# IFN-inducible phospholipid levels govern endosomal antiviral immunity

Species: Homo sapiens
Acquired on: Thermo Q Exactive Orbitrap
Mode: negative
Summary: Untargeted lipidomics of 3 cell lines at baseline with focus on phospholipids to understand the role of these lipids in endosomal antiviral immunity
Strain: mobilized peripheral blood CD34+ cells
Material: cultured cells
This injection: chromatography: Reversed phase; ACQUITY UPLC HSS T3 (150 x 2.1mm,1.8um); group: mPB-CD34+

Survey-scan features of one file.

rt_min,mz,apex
8.75,257.213,5.2e3
8.75,296.261,4.9e3
8.76,205.962,7.2e3
8.76,814.601,6.9e3
8.76,822.572,5.1e3
8.76,241.120,5.0e3
8.76,309.281,4.8e3
8.78,778.569,8.0e3
8.78,411.096,5.6e3
8.78,510.151,5.0e3
8.78,203.941,4.1e3
8.79,311.151,6.0e3
8.79,325.313,5.6e3
8.79,186.158,4.7e3
8.79,201.859,4.5e3
8.79,150.889,3.8e3
8.81,288.949,7.3e3
8.81,873.646,7.3e3
8.81,172.142,5.9e3
8.81,218.877,5.5e3
8.81,158.082,4.6e3
8.82,485.350,4.0e4
8.82,1397.891,6.8e3
8.82,394.177,5.7e3
8.82,255.136,5.3e3
8.82,197.093,5.1e3
8.83,195.139,5.5e3
8.83,229.145,5.2e3
8.83,209.155,4.5e3
8.84,461.314,9.7e3
8.84,155.107,6.5e3
8.84,511.150,6.1e3
8.84,651.342,5.8e3
8.86,311.136,5.8e3
8.86,328.185,5.7e3
8.87,447.298,7.8e3
8.87,754.574,5.7e3
8.87,242.185,4.7e3
8.88,568.364,1.8e4
8.88,582.380,1.5e4
